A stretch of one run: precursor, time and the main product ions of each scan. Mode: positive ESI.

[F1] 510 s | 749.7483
# mass/charge	int [%]
102.1282	32
430.3360	6
608.5692	4
630.5447	6
630.5980	5
630.6279	4
631.6100	4
650.6248	11
689.6221	7
749.7410	100

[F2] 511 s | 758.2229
# mass/charge	int [%]
147.0657	2
207.0328	1
221.0846	3
281.0518	16
341.0183	8
355.0707	5
415.0377	5
429.0895	9
503.1086	13
758.2224	100

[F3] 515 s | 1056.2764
# mass/charge	int [%]
266.9984	1
281.0502	2
341.0201	3
355.0703	10
371.1013	14
429.0894	6
445.1204	10
503.1099	1
519.1438	2
1056.2762	100

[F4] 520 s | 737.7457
# mass/charge	int [%]
102.1282	32
432.2846	3
579.5320	4
618.6176	8
620.6230	6
636.6302	4
638.6303	3
702.5745	14
720.5840	3
737.7473	100

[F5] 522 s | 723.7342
# mass/charge	int [%]
88.1133	22
264.2695	1
369.3520	2
370.3559	2
608.5746	1
618.6169	12
636.6277	6
663.4515	2
706.5014	1
723.7327	100

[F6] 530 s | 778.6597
# mass/charge	int [%]
221.0477	17
237.0423	4
461.2930	6
473.3304	28
491.3394	4
725.6124	11
731.5830	4
743.6197	100
761.6333	14
778.6589	99

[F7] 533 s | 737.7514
# mass/charge	int [%]
88.1135	35
264.2694	4
614.6252	2
632.6320	22
650.6434	10
702.5744	2
737.7485	100

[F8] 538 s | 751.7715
# mass/charge	int [%]
88.1127	29
102.1294	2
278.2836	2
646.6489	16
664.6649	6
709.3805	4
710.3840	61
711.3841	8
716.5916	4
751.7656	100

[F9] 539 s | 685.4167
# mass/charge	int [%]
267.0055	1
299.1962	1
317.2072	2
341.0168	1
356.0761	1
429.0869	1
430.0891	1
440.3912	1
468.4195	2
685.4212	100

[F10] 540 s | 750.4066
# mass/charge	int [%]
88.1132	4
709.3801	100
750.4053	19

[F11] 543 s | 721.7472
# mass/charge	int [%]
59.0629	12
88.1129	27
397.2751	5
451.2212	20
580.5308	11
606.5526	7
634.6419	10
653.6669	5
686.6074	7
721.7548	100

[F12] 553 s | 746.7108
# mass/charge	int [%]
88.0781	4
88.1134	100
89.1161	13
102.1286	13
680.6165	33
686.6265	25

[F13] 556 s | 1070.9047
# mass/charge	int [%]
413.2662	66
680.6196	70
1070.9014	100

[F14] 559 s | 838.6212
# mass/charge	int [%]
521.2592	9
541.4271	44
543.4378	32
595.4709	8
597.4874	100
599.5047	40
761.5076	98
773.5425	76
791.5515	65
821.6662	42

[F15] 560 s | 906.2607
# mass/charge	int [%]
221.0846	3
281.0519	3
295.1050	1
341.0184	4
355.0707	11
415.0383	1
429.0893	16
503.1061	2
889.2344	1
906.2598	100

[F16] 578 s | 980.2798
# mass/charge	int [%]
221.0840	3
281.0513	7
341.0180	4
355.0706	7
415.0370	2
429.0887	11
503.1082	9
963.2502	2
963.7274	11
980.2781	100

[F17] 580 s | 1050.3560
# mass/charge	int [%]
88.1120	27
184.0726	31
937.5643	20
985.5434	23
997.6489	28
999.8203	18
1015.5463	18
1015.8545	30
1050.3402	100
1050.3682	57

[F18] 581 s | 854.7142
# mass/charge	int [%]
337.2720	1
557.4570	7
559.4733	11
561.4903	2
595.4747	3
597.4875	20
599.5045	5
615.4959	1
837.7001	6
854.7223	100

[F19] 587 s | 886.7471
# mass/charge	int [%]
88.1137	1
575.5035	16
577.5184	18
599.5031	3
601.5159	2
613.4941	1
851.5905	1
851.6929	2
869.7222	9
886.7415	100

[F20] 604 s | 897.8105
# mass/charge	int [%]
576.5078	8
597.4886	38
598.4921	67
599.5041	57
600.5067	93
601.5203	43
602.5226	76
624.5070	9
862.7366	13
880.7471	100

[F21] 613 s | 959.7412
# mass/charge	int [%]
102.1277	3
877.7253	100

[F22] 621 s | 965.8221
# mass/charge	int [%]
880.7449	100
965.8289	43

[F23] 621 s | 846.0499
# mass/charge	int [%]
88.1138	4
369.3437	27
548.5541	22
828.7017	55
828.8075	100

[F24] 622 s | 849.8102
# mass/charge	int [%]
549.4899	17
550.4930	31
551.5047	49
552.5078	75
575.5044	68
576.5078	100
577.5202	11
578.5236	23
604.5396	8
832.7488	6

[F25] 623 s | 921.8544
# mass/charge	int [%]
613.8990	23
614.8962	54
615.8981	93
616.9011	84
617.9012	15
633.8649	11
639.4248	18
665.4454	26
879.7399	13
921.8510	100

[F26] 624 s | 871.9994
# mass/charge	int [%]
243.2113	13
573.4654	20
574.4595	60
574.4752	100
576.5131	100
598.4783	41
600.5051	20
784.5997	70
854.7117	24

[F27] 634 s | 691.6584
# mass/charge	int [%]
147.1175	3
161.1333	4
369.3523	80
370.3560	100
674.5994	4

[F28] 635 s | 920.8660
# mass/charge	int [%]
59.0632	1
88.1134	11
575.5043	1
577.5181	3
578.5306	1
579.5427	1
603.5366	2
604.5239	1
903.8857	2
920.8574	100

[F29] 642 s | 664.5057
# mass/charge	int [%]
367.3333	6
369.3526	100
377.2481	3
496.2769	5
563.4135	6
577.4254	8
608.3985	8
629.5359	31
646.5696	6
647.5464	9

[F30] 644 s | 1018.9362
# mass/charge	int [%]
161.1341	1
369.3527	23
370.3549	14
648.5881	1
649.5855	1
737.6972	1
738.6966	1
933.7840	2
960.8184	1
1018.9401	100

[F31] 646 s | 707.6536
# mass/charge	int [%]
59.0630	12
369.3542	3
409.3804	5
410.3830	10
410.4081	1
630.5261	7
648.5525	2
690.4911	1
690.7086	5
707.6467	100

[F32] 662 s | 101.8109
# mass/charge	int [%]
57.0735	4
58.0681	33
60.0478	100
60.0846	99
72.0830	4
74.0991	20

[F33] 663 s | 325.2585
# mass/charge	int [%]
88.1133	100
196.1488	12
208.1675	8
223.1113	14
238.1556	12
238.1736	10
242.1873	29
264.9879	9
308.2658	23
325.2615	75

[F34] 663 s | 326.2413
# mass/charge	int [%]
59.0565	4
84.0821	4
88.1128	100
89.1174	8
239.1551	9
240.1359	4
265.9601	8
265.9956	9
309.2316	5
309.2646	5

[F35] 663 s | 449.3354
# mass/charge	int [%]
59.0628	48
88.1134	3
102.1286	9
449.3398	100

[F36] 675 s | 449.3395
# mass/charge	int [%]
59.0633	42
102.1284	6
449.3415	100

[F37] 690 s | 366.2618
# mass/charge	int [%]
88.1132	81
201.0464	11
223.1077	3
279.0931	100
331.2528	4
366.2643	22

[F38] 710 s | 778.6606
# mass/charge	int [%]
221.0478	16
237.0425	4
461.2946	7
473.3289	26
713.5759	4
725.6097	10
743.6204	98
760.6494	4
761.6317	13
778.6586	100

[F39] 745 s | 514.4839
# mass/charge	int [%]
88.1130	80
402.1043	2
413.2664	49
514.4817	100

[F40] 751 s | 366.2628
# mass/charge	int [%]
88.1134	73
201.0464	9
279.0937	100
331.2557	4
366.2646	27

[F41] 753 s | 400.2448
# mass/charge	int [%]
88.1133	100
102.1288	4
271.1549	6
383.2811	7
400.2496	47

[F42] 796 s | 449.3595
# mass/charge	int [%]
59.0633	100
102.1277	5

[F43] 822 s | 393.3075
# mass/charge	int [%]
71.0874	5
113.1330	3
149.0226	100
150.0262	94
151.0283	55
167.0337	11
168.0372	12
169.0385	9
280.1621	7
281.1660	11

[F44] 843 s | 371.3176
# mass/charge	int [%]
59.0632	21
88.1134	39
102.1284	22
111.0454	12
129.0550	32
147.0645	10
259.1927	10
268.2645	14
284.1620	12
371.3123	100

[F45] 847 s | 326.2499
# mass/charge	int [%]
88.1132	100
89.1163	6
102.1278	5
225.0848	4
239.1507	9
265.9883	7
266.9866	8
309.2287	12
309.2661	4
326.2466	77

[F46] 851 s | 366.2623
# mass/charge	int [%]
88.1130	70
201.0458	10
279.0936	100
331.2517	4
366.2641	22

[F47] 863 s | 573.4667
# mass/charge	int [%]
59.0629	17
88.1122	1
252.9855	2
356.2847	2
384.3169	1
412.3450	2
513.1819	2
513.2376	1
522.3087	1
573.4661	100

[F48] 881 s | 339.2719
# mass/charge	int [%]
88.1134	15
98.9757	10
102.1279	100
158.9971	15
233.1544	11
238.1550	11
252.1702	17
256.1309	9
256.9646	9
339.2741	68

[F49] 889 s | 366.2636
# mass/charge	int [%]
88.1132	70
201.0459	11
223.1082	3
279.0936	100
331.2497	4
366.2688	23

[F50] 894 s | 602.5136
# mass/charge	int [%]
88.1132	45
212.1162	2
217.1196	2
525.2231	2
602.5192	100

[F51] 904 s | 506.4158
# mass/charge	int [%]
88.1129	20
102.1283	5
116.1438	100
506.4209	50

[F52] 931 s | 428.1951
# mass/charge	int [%]
88.1133	88
102.1289	100
185.1183	4
186.1222	3
271.1555	6
323.9608	5
338.8567	4
356.8739	3
367.9452	3
428.1997	78

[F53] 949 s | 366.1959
# mass/charge	int [%]
88.1131	68
201.0461	10
279.0935	100
331.2526	4
366.1994	33

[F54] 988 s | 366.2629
# mass/charge	int [%]
88.1130	71
201.0464	10
279.0934	100
331.2519	4
366.2625	24

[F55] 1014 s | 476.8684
# mass/charge	int [%]
128.9517	86
263.0227	100
356.9371	52
398.9061	82
398.9553	96
416.9335	84
416.9808	56
432.9877	71
433.0229	86
460.2743	59

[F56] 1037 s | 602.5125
# mass/charge	int [%]
88.1131	45
217.1242	1
525.2139	3
602.5184	100

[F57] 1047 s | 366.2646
# mass/charge	int [%]
88.1132	66
201.0462	10
279.0934	100
331.2482	4
366.2617	22

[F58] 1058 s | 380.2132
# mass/charge	int [%]
88.1135	17
102.1289	100
201.0487	4
259.9404	8
279.0936	52
297.1513	6
301.8812	4
319.8826	5
363.3095	7
380.2159	66

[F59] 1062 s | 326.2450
# mass/charge	int [%]
88.1132	100
89.1167	8
102.1265	5
107.9680	4
181.0149	5
239.1475	14
265.9561	10
265.9833	7
309.2278	17
326.2451	82

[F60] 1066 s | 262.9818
# mass/charge	int [%]
82.9989	13
101.0091	23
101.9503	7
104.9930	37
143.0188	13
143.0550	38
180.9785	7
203.0770	16
203.1121	27
262.9819	100

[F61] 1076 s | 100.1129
# mass/charge	int [%]
55.0570	100
83.0868	79
100.1133	99

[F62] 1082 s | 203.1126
# mass/charge	int [%]
82.9993	100
101.0089	92
101.9479	11
143.0178	36
143.0551	88
168.0684	9
173.1082	9
185.0502	13
186.1106	13
203.1113	58

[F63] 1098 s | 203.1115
# mass/charge	int [%]
82.9984	80
101.0093	77
102.0906	11
102.9686	11
143.0220	12
143.0550	100
144.0536	10
161.0659	11
188.1330	11
203.1106	39

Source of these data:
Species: Homo sapiens
This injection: treatment: peak exercise; clinical group: scleroderma, high risk, borderline pulmonary pressures; method: reversed-phase LC-MS, positive mode, QTOF; material: plasma
Project: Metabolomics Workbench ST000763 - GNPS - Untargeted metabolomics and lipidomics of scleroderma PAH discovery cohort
